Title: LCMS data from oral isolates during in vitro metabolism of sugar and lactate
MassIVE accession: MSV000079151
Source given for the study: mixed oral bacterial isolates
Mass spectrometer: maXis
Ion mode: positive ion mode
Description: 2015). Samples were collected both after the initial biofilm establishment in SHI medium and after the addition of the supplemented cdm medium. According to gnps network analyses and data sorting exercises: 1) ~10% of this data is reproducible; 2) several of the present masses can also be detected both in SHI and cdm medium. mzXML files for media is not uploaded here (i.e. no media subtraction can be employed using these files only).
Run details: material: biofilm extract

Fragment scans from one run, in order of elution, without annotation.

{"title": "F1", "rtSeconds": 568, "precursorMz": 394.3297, "data": {"394.3266": 100, "392.3040": 9, "237.9308": 7, "374.2140": 7, "370.0255": 7, "284.8519": 6, "194.9182": 6, "286.8035": 6, "267.0705": 6, "154.9764": 6, "276.8905": 6, "288.0485": 5, "392.2516": 5, "297.1309": 5, "300.8268": 5, "329.8667": 5, "149.0216": 5, "184.0703": 5, "226.9176": 5, "226.1807": 5, "264.2678": 5, "172.0783": 5, "383.9086": 5, "143.0002": 5, "316.2104": 5, "155.8796": 4, "156.8876": 4, "267.2039": 4}}

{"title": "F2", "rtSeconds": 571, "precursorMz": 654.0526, "data": {"654.0524": 100, "133.0890": 27, "265.1615": 20, "616.1725": 19, "331.1946": 16, "346.2109": 15, "144.0803": 15, "168.1096": 15, "378.3254": 14, "155.0979": 14, "519.3002": 14, "507.2749": 14, "630.6884": 14, "643.6040": 14, "190.1189": 13, "349.1797": 13, "355.2326": 13, "199.1237": 13, "251.0432": 13, "301.8425": 13, "157.0821": 13, "400.0352": 13, "440.0836": 13, "243.1503": 12, "438.8862": 12, "449.2269": 12, "637.3333": 12, "253.2269": 12}}

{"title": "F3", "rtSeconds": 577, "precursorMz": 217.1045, "data": {"217.1033": 100, "213.1358": 13, "146.9974": 12, "97.9960": 12, "179.0609": 11, "146.8503": 11, "128.9843": 10, "117.0717": 10, "166.0290": 10, "215.0869": 9, "158.9258": 9, "167.0713": 7, "175.1069": 6, "173.1111": 6}}

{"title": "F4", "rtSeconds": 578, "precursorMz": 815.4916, "data": {"815.4847": 100, "184.0722": 31, "752.4765": 12, "813.0129": 11, "199.1253": 9, "247.2028": 9, "771.9903": 8, "127.1487": 8, "155.0954": 7, "161.1187": 7, "522.1751": 7, "407.2043": 7, "477.4216": 7, "813.6665": 7, "210.1219": 6, "813.4111": 6, "547.9722": 6, "804.4891": 6, "771.4624": 6, "772.9556": 6, "807.4950": 6, "574.3578": 6, "124.9990": 6, "753.3940": 6, "773.4924": 6, "740.4326": 6, "812.4736": 6, "159.0990": 5}}

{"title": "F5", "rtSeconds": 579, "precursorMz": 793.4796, "data": {"793.4719": 100, "177.1134": 13, "156.1009": 10, "790.9788": 9, "265.1603": 8, "790.3939": 7, "107.9683": 6, "150.1316": 6, "791.1606": 6, "750.4306": 6, "785.6116": 6, "530.9710": 6, "155.0979": 6, "507.3333": 6, "149.1018": 6, "365.1567": 6, "133.0872": 5, "212.1288": 5, "617.1464": 5, "791.4559": 5, "551.3411": 5, "585.9729": 5, "766.9307": 5, "548.7878": 5, "339.1339": 5, "549.8793": 5, "764.3480": 5, "367.1541": 5}}

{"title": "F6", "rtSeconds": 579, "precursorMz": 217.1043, "data": {"217.1047": 100, "105.9798": 15, "148.0538": 14, "127.0433": 12, "160.9393": 12, "185.0951": 11, "200.0897": 11, "201.0621": 11, "112.1186": 10, "104.9905": 10, "207.1151": 10, "197.0525": 9, "210.9681": 5}}

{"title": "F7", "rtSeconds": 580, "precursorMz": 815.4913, "data": {"815.4843": 100, "184.0731": 40, "813.5067": 16, "813.6838": 12, "772.9891": 10, "805.5226": 10, "97.9921": 9, "812.4796": 9, "635.7269": 9, "144.0732": 8, "512.8577": 8, "552.7112": 8, "155.0930": 8, "699.3782": 8, "778.9321": 8, "728.9641": 8, "574.8589": 8, "489.3320": 7, "812.8938": 7, "335.2601": 7, "473.1350": 7, "797.6790": 7, "734.6926": 7, "399.1244": 7, "749.4334": 7, "749.9675": 7, "808.4965": 7, "247.2016": 7}}

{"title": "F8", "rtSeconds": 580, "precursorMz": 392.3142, "data": {"392.3115": 100, "228.0854": 8, "276.0798": 7, "255.0706": 7, "152.0594": 6, "349.0052": 6, "351.0121": 6, "150.0244": 6, "390.7476": 6, "206.9205": 6, "252.0502": 6, "387.2423": 6, "390.2717": 6, "390.3127": 6, "390.3582": 5, "250.1738": 5, "306.8946": 5, "349.1835": 5, "348.0020": 5, "389.0185": 5, "314.2141": 5, "298.9279": 5, "331.1017": 5, "335.3330": 5, "179.9970": 4, "289.9806": 4, "312.0904": 4, "136.0238": 4}}

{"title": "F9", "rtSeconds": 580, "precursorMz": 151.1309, "data": {"135.1039": 100, "134.0957": 37, "151.1301": 30, "120.0804": 18, "136.1055": 7, "148.1071": 5, "108.0832": 4}}

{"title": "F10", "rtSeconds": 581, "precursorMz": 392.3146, "data": {"392.3107": 100, "258.9854": 14, "371.2710": 11, "247.1703": 11, "263.1078": 10, "292.7629": 10, "330.9957": 10, "274.9369": 9, "390.3111": 9, "221.1508": 9, "355.1970": 9, "270.0648": 9, "349.0015": 9, "353.9902": 9, "296.9493": 8, "370.0678": 8, "346.8929": 8, "264.0415": 8, "256.2638": 8, "248.8629": 8, "271.9257": 8, "283.1517": 7, "135.1224": 7, "327.2155": 7, "311.9393": 7, "233.0415": 7, "158.9209": 7, "250.1644": 7}}

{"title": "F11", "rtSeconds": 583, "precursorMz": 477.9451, "data": {"477.9435": 100, "475.9414": 64, "476.2741": 39, "363.1779": 25, "167.0611": 22, "423.3738": 22, "476.0300": 22, "270.9844": 22, "420.0634": 20, "155.1004": 19, "475.3424": 19, "289.1711": 19, "233.0657": 19, "353.6868": 19, "177.1089": 18, "254.1398": 18, "367.1407": 18, "394.1420": 17, "221.1396": 17, "261.1389": 17, "190.0558": 17, "145.0135": 17, "277.0660": 17, "441.2660": 17, "419.2153": 16, "475.8009": 16, "211.1039": 16}}

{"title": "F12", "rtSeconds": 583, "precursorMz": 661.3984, "data": {"661.3930": 100, "365.1343": 16, "341.2086": 13, "659.4270": 7, "133.0863": 7, "575.3599": 7, "639.3828": 6, "287.1811": 6, "291.2321": 6, "168.1084": 6, "323.8471": 6, "595.6747": 6, "381.2732": 6, "606.3670": 6, "147.0819": 6, "155.0979": 6, "221.1417": 5, "188.9818": 5, "399.2515": 5, "485.2899": 5, "641.4147": 5, "385.2122": 5, "510.9303": 5, "213.9094": 5, "658.6614": 5, "149.0997": 5, "273.2168": 5, "362.9694": 5}}

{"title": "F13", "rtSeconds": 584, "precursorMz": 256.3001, "data": {"256.2986": 100, "107.0911": 6, "247.2422": 6, "233.0504": 5, "163.9579": 5, "175.9665": 5, "121.1025": 5, "174.0944": 5, "179.1302": 5, "171.0304": 4, "240.0815": 4, "209.0760": 4, "184.9110": 4, "209.2429": 3, "164.9916": 2}}

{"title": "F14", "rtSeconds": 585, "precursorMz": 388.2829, "data": {"388.2781": 100, "266.0827": 15, "218.1009": 14, "269.0712": 14, "314.0622": 13, "312.3258": 13, "262.9042": 12, "306.1801": 11, "372.3529": 11, "165.9773": 11, "149.0362": 11, "241.9044": 11, "344.1108": 10, "372.2301": 10, "175.1306": 10, "271.0762": 10, "325.9637": 9, "365.1414": 9, "271.8074": 9, "270.8468": 9, "247.9248": 8, "328.9853": 8, "344.8311": 8, "218.9983": 8, "363.2879": 8, "335.0049": 8, "258.9052": 7, "360.9360": 7}}

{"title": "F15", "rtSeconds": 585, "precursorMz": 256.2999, "data": {"256.2984": 100, "254.2097": 7, "224.9702": 6, "240.1926": 6, "143.0859": 6, "189.0776": 6, "215.8524": 5, "219.0661": 5, "139.1096": 5, "152.9417": 5, "165.9850": 5, "137.1355": 4, "214.9147": 4, "191.0999": 3, "167.1434": 3}}

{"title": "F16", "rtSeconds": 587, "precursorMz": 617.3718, "data": {"617.3688": 100, "199.1308": 10, "557.1585": 10, "315.0978": 9, "595.6769": 9, "554.8138": 8, "614.8861": 8, "540.0095": 8, "558.1788": 8, "376.3885": 7, "102.0666": 6, "355.7371": 6, "614.3478": 6, "292.2454": 6, "125.0791": 6, "287.1811": 6, "310.8503": 6, "327.2117": 6, "141.9810": 5, "498.1630": 5, "210.1277": 5, "221.1380": 5, "353.2153": 5, "355.2230": 5, "467.7089": 5, "606.3616": 5, "615.0316": 5, "313.1824": 5}}

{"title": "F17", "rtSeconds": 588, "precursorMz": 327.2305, "data": {"327.2289": 100, "325.2118": 37, "286.3181": 15, "203.0934": 14, "228.9246": 13, "146.1035": 13, "226.9145": 11, "212.9266": 11, "139.0086": 11, "121.0608": 11, "271.0990": 10, "192.9310": 10, "220.0834": 10, "227.1035": 10, "231.9700": 10, "137.0003": 10, "287.2316": 10, "325.1719": 10, "221.1032": 9, "303.1751": 9, "262.9332": 9, "311.1240": 9, "121.0145": 9, "223.9116": 9, "219.1219": 8, "285.2857": 8, "285.9109": 8, "172.1174": 8}}

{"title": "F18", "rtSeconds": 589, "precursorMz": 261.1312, "data": {"261.1286": 100, "259.2816": 24, "221.9326": 8, "246.1386": 8, "171.1162": 7, "222.1876": 7, "208.1446": 7, "201.8813": 6, "147.1157": 6, "194.9321": 6, "259.0813": 6, "199.9798": 6, "171.0251": 5, "134.0440": 5, "203.1444": 5, "250.9359": 5, "183.1156": 4, "138.9406": 4, "221.0292": 4, "258.3130": 4, "220.1661": 4, "184.9380": 4, "216.0073": 4, "259.1678": 4, "152.8874": 3, "201.9293": 3, "202.7815": 3}}

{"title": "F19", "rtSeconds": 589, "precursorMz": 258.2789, "data": {"258.2779": 100, "256.2993": 91, "148.9803": 20, "243.2092": 15, "217.9510": 14, "253.9019": 13, "224.9820": 13, "155.1796": 12, "118.9417": 11, "240.9333": 10, "196.1371": 9, "219.1337": 9, "169.0597": 6, "231.8761": 6, "217.0939": 6}}

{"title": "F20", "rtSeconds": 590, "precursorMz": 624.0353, "data": {"622.0286": 100, "540.0068": 10, "455.9885": 5, "475.9917": 5, "393.9691": 5, "477.9875": 5, "558.0137": 4}}

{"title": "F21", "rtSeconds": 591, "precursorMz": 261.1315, "data": {"261.1292": 100, "259.2865": 14, "148.0441": 7, "148.9901": 7, "219.1085": 6, "144.0015": 6, "202.9743": 6, "215.1775": 6, "237.9984": 6, "248.8533": 6, "250.0131": 6, "259.1038": 6, "185.8621": 5, "203.1416": 5, "246.9262": 5, "107.0685": 5, "162.9680": 5, "231.1494": 4, "105.0292": 4, "218.9571": 4, "161.1313": 4, "170.9679": 4, "205.8853": 3}}

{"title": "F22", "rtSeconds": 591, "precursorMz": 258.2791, "data": {"258.2762": 100, "256.2971": 98, "234.0694": 27, "250.1233": 26, "119.0829": 23, "188.9216": 19, "189.9214": 19, "217.9305": 18, "143.0811": 17, "180.8925": 15}}

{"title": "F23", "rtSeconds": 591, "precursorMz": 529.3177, "data": {"529.3160": 100, "256.2636": 16, "177.1089": 12, "343.9557": 11, "419.2316": 11, "165.0964": 10, "527.0480": 10, "438.2735": 10, "271.1384": 10, "276.1227": 10, "512.9387": 10, "390.9244": 10, "220.9405": 10, "310.1560": 10, "458.4795": 10, "487.2692": 10, "245.0876": 9, "364.8258": 9, "455.2507": 9, "461.8821": 9, "489.2921": 9, "526.7830": 9, "187.1015": 9, "200.0418": 9, "236.9219": 8, "419.1868": 8, "509.1145": 8, "346.2517": 8}}

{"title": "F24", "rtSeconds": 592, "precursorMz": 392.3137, "data": {"392.3100": 100, "390.2933": 22, "292.0276": 6, "242.0561": 6, "307.0374": 5, "267.0640": 5, "250.0697": 5, "320.9312": 5, "284.1503": 5, "116.0725": 5, "149.0238": 5, "290.1770": 5, "334.3531": 4, "349.0053": 4, "275.1182": 4, "295.1821": 4, "244.1755": 4, "195.0016": 4, "268.0602": 4, "365.3201": 4, "390.1142": 4, "350.9000": 4, "233.9445": 4, "339.6617": 4, "350.1771": 4, "239.0096": 4, "214.0113": 4, "320.9810": 4}}

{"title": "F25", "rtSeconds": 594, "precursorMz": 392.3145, "data": {"392.3131": 100, "390.2972": 13, "161.1313": 5, "348.0056": 5, "100.9675": 5, "209.0299": 5, "270.1300": 5, "324.8830": 5, "325.2095": 4, "314.2104": 4, "255.0679": 4, "165.9773": 4, "350.9224": 4, "355.2717": 4, "243.9952": 4, "303.2168": 3, "328.9095": 3, "350.1623": 3, "373.9616": 3, "256.9044": 3, "299.8507": 3, "311.9425": 3, "334.3068": 3, "207.0578": 3, "248.0627": 3, "250.1761": 3, "233.0626": 3, "303.1752": 3}}

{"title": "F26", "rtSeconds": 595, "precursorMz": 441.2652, "data": {"441.2628": 100, "334.1203": 16, "178.9997": 15, "250.1768": 15, "180.1144": 15, "244.1227": 14, "220.1130": 13, "320.9062": 13, "199.0775": 12, "439.3199": 12, "146.0823": 12, "371.1515": 12, "399.1322": 12, "397.2021": 11, "438.7543": 11, "358.0681": 11, "382.7903": 11, "439.5368": 11, "293.1272": 10, "324.3308": 10, "380.8769": 10, "379.9492": 10, "403.3659": 10, "327.0497": 9, "353.1255": 9, "364.9513": 9, "397.7973": 9, "142.0592": 9}}

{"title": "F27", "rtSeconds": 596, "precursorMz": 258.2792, "data": {"258.2766": 100, "256.3029": 17, "227.1335": 13, "141.9928": 12, "248.0658": 11, "254.0351": 10, "135.1014": 10, "202.1557": 10, "169.1537": 9, "160.1223": 9, "132.9908": 8, "174.9147": 8, "217.1526": 8, "203.8770": 7, "214.1277": 6, "101.9518": 6, "219.0248": 5}}

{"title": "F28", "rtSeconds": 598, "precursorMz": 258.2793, "data": {"258.2780": 100, "256.2921": 17, "136.9304": 12, "175.9347": 11, "98.1024": 11, "217.1583": 10, "157.0995": 9, "186.9408": 9, "170.9496": 8, "172.1174": 8, "123.1147": 8, "233.9414": 7, "178.8851": 6}}

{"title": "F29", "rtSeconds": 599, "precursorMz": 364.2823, "data": {"364.2824": 100, "167.9945": 36, "325.2145": 15, "155.1053": 12, "234.1911": 12, "361.1250": 12, "291.0591": 11, "303.2652": 11, "177.1247": 11, "288.0721": 11, "109.1003": 10, "194.9710": 10, "280.8720": 10, "242.9827": 10, "323.1970": 10, "349.2764": 10, "244.0946": 10, "348.1495": 9, "285.9412": 9, "350.1398": 9, "282.8601": 9, "338.8992": 9, "323.1633": 9, "342.1899": 9, "308.9898": 8, "321.1292": 8, "348.2803": 8, "241.9353": 8}}

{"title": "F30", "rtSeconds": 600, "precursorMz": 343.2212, "data": {"264.2667": 100, "343.2224": 41, "341.2075": 39, "306.2771": 26, "252.2650": 21, "265.2687": 20, "253.2690": 17, "341.2628": 16, "294.2768": 15, "261.9627": 14, "295.2949": 14, "341.3452": 13, "136.1189": 13, "95.0824": 12, "247.2484": 12, "265.1906": 12, "300.3023": 12, "305.1570": 12, "204.9326": 12, "296.9079": 11, "134.0279": 11, "248.2445": 11, "328.2060": 11, "324.2847": 10, "199.9658": 10, "97.0840": 10, "140.9158": 10, "221.8911": 10}}

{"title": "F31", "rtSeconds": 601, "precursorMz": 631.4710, "data": {"327.2289": 100, "328.2323": 27, "631.4671": 21, "329.2335": 6, "345.2342": 4}}

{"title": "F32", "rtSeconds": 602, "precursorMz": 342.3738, "data": {"342.3722": 100, "214.9877": 10, "230.2424": 10, "264.2679": 10, "201.9321": 10, "152.1500": 9, "170.1880": 9, "174.1926": 9, "240.8437": 9, "161.9609": 9, "290.6992": 9, "269.0189": 9, "287.1472": 9, "209.1507": 9, "329.9497": 8, "247.2608": 8, "300.7128": 8, "290.9878": 7, "340.3075": 7, "265.2813": 7, "324.3593": 7, "324.2912": 7, "187.0714": 7, "209.0586": 6, "272.9503": 6, "282.2813": 6, "340.2200": 6, "287.8998": 6}}

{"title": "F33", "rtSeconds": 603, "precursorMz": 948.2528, "data": {"327.2282": 100, "328.2325": 32, "325.2113": 13, "644.0093": 10, "256.2699": 9, "597.5579": 8, "504.9376": 8, "595.3658": 8, "329.1982": 8, "465.2328": 8, "878.7433": 7, "942.5148": 7, "943.9695": 7, "793.8382": 7, "135.0008": 7, "327.1575": 7, "417.2208": 7, "494.8413": 6, "345.2372": 6, "327.8357": 6, "327.9896": 6, "329.2332": 6, "644.1643": 6, "312.9556": 6, "735.3988": 6, "903.0985": 6, "943.5477": 6, "752.0666": 5}}

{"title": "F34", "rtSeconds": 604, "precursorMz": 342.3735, "data": {"342.3718": 100, "174.1842": 25, "264.2708": 24, "281.2490": 17, "163.0747": 15, "279.9854": 14, "212.2446": 14, "105.0312": 13, "268.1675": 13, "156.1778": 13, "246.9448": 12, "244.0697": 12, "301.1339": 11, "149.8950": 11, "337.3181": 11, "312.1990": 10, "184.0729": 9, "295.1887": 9, "204.8869": 9, "278.0971": 9, "211.0980": 9, "217.1231": 9, "230.2440": 9, "242.1705": 9, "276.9532": 8, "340.1936": 8, "324.2929": 8, "340.3389": 8}}

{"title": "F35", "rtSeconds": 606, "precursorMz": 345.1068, "data": {"345.1052": 100, "163.0735": 13, "343.3720": 12, "106.0372": 12, "157.1445": 11, "328.9745": 11, "277.7025": 11, "206.1310": 11, "312.8431": 11, "156.1375": 10, "305.2406": 10, "120.0840": 9, "149.0945": 9, "342.3678": 9, "264.9866": 8, "343.2151": 8, "264.8797": 7, "168.8744": 7, "321.0667": 7, "226.0102": 7, "298.9279": 7, "319.1261": 7, "342.9525": 7, "201.1270": 6, "298.3535": 6, "302.3268": 6, "299.0139": 6, "329.2489": 6}}

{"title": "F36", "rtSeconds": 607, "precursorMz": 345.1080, "data": {"345.1056": 100, "156.1363": 13, "343.2238": 6, "342.3758": 5, "333.8951": 4, "343.3789": 4, "286.1132": 3, "157.1346": 3, "339.1194": 3, "97.9882": 3, "175.1808": 3, "250.8858": 3, "275.8617": 3, "241.1993": 3, "163.0774": 3, "157.0997": 3, "183.0754": 3, "280.9590": 3, "156.1631": 3, "264.8734": 3, "316.9719": 3, "326.3413": 3, "262.8367": 3, "242.1709": 2, "334.9359": 2, "133.0988": 2, "258.8542": 2, "282.9173": 2}}

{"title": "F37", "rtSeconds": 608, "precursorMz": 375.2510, "data": {"375.2482": 100, "336.9897": 18, "275.0822": 17, "134.9998": 15, "200.9607": 14, "314.2141": 14, "358.9879": 13, "310.9523": 13, "358.1099": 13, "215.8993": 13, "175.9482": 12, "263.2337": 12, "270.9322": 12, "331.2057": 12, "352.0047": 12, "356.3570": 11, "184.9571": 11, "212.9472": 10, "289.1273": 10, "305.8322": 10, "330.9160": 10, "288.9953": 10, "299.2000": 10, "329.9284": 10, "373.2909": 10, "354.1251": 10, "240.9367": 9, "263.1046": 9}}

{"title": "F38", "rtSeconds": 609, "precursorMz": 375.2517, "data": {"375.2508": 100, "338.9469": 14, "333.6512": 10, "275.1116": 10, "310.0438": 9, "286.9720": 8, "191.1769": 8, "271.9124": 8, "194.1049": 8, "372.1187": 8, "127.9151": 7, "290.9268": 7, "306.0895": 7, "306.9781": 7, "331.2127": 7, "330.9266": 7, "249.0888": 6, "373.4406": 6, "100.9695": 5, "188.9161": 5, "200.9436": 5, "288.9206": 4, "127.0365": 4, "220.9583": 4}}

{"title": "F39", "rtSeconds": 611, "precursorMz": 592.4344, "data": {"270.3134": 100, "271.3263": 56, "221.1386": 47, "307.0441": 40, "156.1410": 34, "523.2758": 34, "367.2777": 33, "339.9036": 33, "437.8982": 33, "420.9527": 32, "523.3531": 29, "311.9529": 28, "488.1742": 28, "577.3422": 27, "270.1233": 26, "394.9956": 26, "498.9047": 26, "171.0641": 24, "174.0864": 24, "332.1693": 24, "551.3499": 24, "271.1251": 23, "414.8500": 23, "489.2037": 23, "157.1069": 23, "135.0042": 21, "416.9605": 21, "572.8082": 21}}

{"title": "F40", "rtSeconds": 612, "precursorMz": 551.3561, "data": {"551.3534": 100, "184.0767": 15, "352.2621": 10, "398.4604": 9, "438.0484": 8, "408.6794": 8, "183.0860": 7, "416.9486": 7, "255.9260": 7, "270.3112": 7, "432.9276": 7, "186.0792": 7, "299.3546": 7, "526.0660": 7, "532.3888": 7, "461.2620": 7, "193.0858": 6, "487.1944": 6, "529.1425": 6, "537.2168": 6, "200.0953": 6, "288.9273": 6, "469.1733": 6, "475.8963": 6, "287.1507": 6, "475.9701": 6, "493.2710": 6, "171.0850": 5}}

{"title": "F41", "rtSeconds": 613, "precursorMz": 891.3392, "data": {"622.0267": 100, "270.3132": 34, "271.3173": 11, "623.0406": 11, "270.9779": 8, "541.0142": 5, "813.5179": 5, "824.9848": 5, "624.0339": 4, "781.6838": 4, "411.8561": 4}}

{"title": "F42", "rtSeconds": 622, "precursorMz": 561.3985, "data": {"561.3945": 100, "172.1071": 10, "441.7470": 9, "527.9943": 9, "177.1116": 9, "530.9894": 9, "308.9340": 9, "315.2273": 8, "352.9686": 8, "494.7929": 8, "444.9276": 8, "518.1989": 8, "350.0700": 8, "460.8777": 8, "300.8683": 8, "477.1391": 7, "347.0760": 7, "389.0459": 7, "251.1095": 7, "450.8411": 7, "405.2749": 6, "348.0799": 6, "396.0924": 6, "465.1988": 6, "278.2832": 6, "219.0926": 6, "369.3674": 6, "426.3398": 6}}

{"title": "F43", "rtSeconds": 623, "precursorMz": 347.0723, "data": {"227.0752": 100, "347.0706": 83, "172.1155": 82, "228.0752": 17, "173.1165": 15, "294.9259": 14, "230.0706": 13, "344.8276": 13, "245.1009": 12, "287.3129": 12, "142.9791": 12, "345.2447": 11, "280.9424": 11, "213.1302": 11, "261.1036": 11, "194.0912": 10, "116.0518": 10, "263.9219": 10, "328.2352": 10, "229.0767": 9, "118.0687": 9, "248.8974": 9, "214.9150": 9, "337.0774": 9, "144.9801": 9, "286.3051": 9, "330.2394": 9, "327.2336": 8}}

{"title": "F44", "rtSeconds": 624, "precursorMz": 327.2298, "data": {"327.2282": 100, "325.2159": 23, "286.3088": 20, "285.2789": 14, "172.1142": 14, "116.0541": 12, "298.1337": 10, "205.0862": 8, "211.1156": 8, "206.8490": 8, "307.3446": 8, "170.0040": 8, "301.8773": 8, "276.9106": 7, "288.3156": 7, "310.3138": 7, "260.2617": 7, "292.0823": 7, "287.3094": 7, "207.0895": 6, "310.8822": 6, "206.0826": 6, "208.0788": 6, "288.1366": 6, "253.0434": 5, "307.2643": 5, "300.6786": 5, "204.8530": 5}}

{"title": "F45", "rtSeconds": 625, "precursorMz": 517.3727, "data": {"517.3696": 100, "212.1290": 12, "280.0824": 11, "262.9529": 11, "270.3167": 11, "336.9349": 11, "460.8736": 11, "338.2697": 10, "457.2406": 10, "312.8891": 10, "353.0659": 10, "453.7787": 10, "433.2013": 9, "449.1610": 9, "464.9029": 9, "512.0244": 9, "195.1101": 9, "484.2911": 9, "238.9513": 9, "426.9978": 8, "135.0021": 8, "385.1929": 8, "355.8199": 8, "365.1303": 8, "491.4868": 8, "515.3172": 8, "315.1921": 7, "367.0419": 7}}

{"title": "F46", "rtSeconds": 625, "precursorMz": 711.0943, "data": {"387.0115": 100, "389.0069": 69, "172.1154": 58, "201.9397": 28, "388.0182": 26, "116.0490": 24, "173.1173": 20, "635.9980": 17, "644.0203": 16, "347.1562": 15, "390.0079": 15, "240.1619": 14, "587.8295": 14, "228.9670": 14, "304.9101": 14, "389.9612": 14, "174.1077": 13, "344.0261": 13, "473.1259": 13, "231.2070": 13, "405.3032": 12, "412.1230": 12, "473.0887": 12, "668.8913": 12, "471.1036": 12, "503.7851": 12, "141.9906": 11, "627.8033": 11}}

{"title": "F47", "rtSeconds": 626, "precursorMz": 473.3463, "data": {"473.3426": 100, "176.0457": 16, "206.1396": 13, "360.3918": 13, "284.2946": 12, "452.0757": 12, "231.9337": 12, "216.9210": 12, "168.0452": 12, "327.2297": 11, "470.8044": 11, "399.7925": 11, "401.8604": 11, "433.2632": 11, "191.9883": 11, "251.1000": 10, "190.9623": 10, "386.8506": 10, "453.2275": 10, "326.9310": 10, "432.2157": 10, "306.0260": 10, "430.0503": 10, "364.0887": 9, "317.8652": 9, "392.8668": 9, "409.1061": 9, "429.0274": 9}}

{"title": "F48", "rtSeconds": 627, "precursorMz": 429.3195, "data": {"429.3174": 100, "162.9401": 17, "175.0173": 13, "351.3773": 11, "107.0829": 10, "143.9967": 10, "168.0193": 10, "282.8668": 10, "305.1118": 10, "141.9620": 9, "391.0699": 9, "427.0467": 9, "158.9559": 9, "386.1736": 8, "411.2746": 8, "426.8288": 8, "254.2445": 8, "255.0734": 8, "388.9947": 8, "427.1496": 8, "407.2063": 7, "366.3669": 7, "320.9169": 7, "386.0289": 7, "404.1577": 7, "387.0149": 6, "214.9089": 6, "254.9272": 6}}

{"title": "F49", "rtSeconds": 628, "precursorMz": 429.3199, "data": {"429.3157": 100, "269.0681": 13, "343.2143": 13, "317.8937": 13, "323.1090": 13, "427.2937": 13, "149.0946": 12, "406.1849": 12, "343.9263": 12, "111.0820": 11, "325.8775": 11, "249.1894": 11, "312.2943": 11, "370.9449": 11, "270.2315": 10, "387.0112": 10, "367.9001": 10, "172.9828": 10, "287.8730": 10, "327.2154": 10, "403.2421": 10, "150.0584": 9, "207.0178": 9, "257.2619": 9, "402.9065": 9, "107.0870": 9, "243.1752": 9, "135.0020": 8}}

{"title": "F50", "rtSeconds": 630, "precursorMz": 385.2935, "data": {"385.2921": 100, "327.2308": 18, "344.3806": 14, "326.3448": 11, "325.2205": 10, "233.1174": 10, "230.8621": 10, "302.8809": 9, "328.2372": 9, "204.9214": 9, "116.0511": 8, "383.1995": 8, "342.2294": 8, "102.0926": 8, "216.1392": 8, "383.3475": 8, "367.2477": 7, "148.9877": 7, "383.1605": 7, "312.9313": 7, "286.0424": 7, "318.8668": 7, "353.1669": 7, "172.1176": 7, "211.9435": 7, "352.3221": 7, "363.2540": 7, "369.9760": 7}}

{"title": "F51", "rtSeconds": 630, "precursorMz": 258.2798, "data": {"258.2792": 100, "119.9555": 15, "220.0275": 13, "186.0930": 12, "132.9794": 12, "235.0937": 12, "252.8756": 11, "220.9821": 11, "179.0078": 10, "239.1698": 10, "256.2702": 9, "217.1498": 8, "233.1509": 7, "175.9455": 6, "179.0690": 6, "158.0890": 6}}
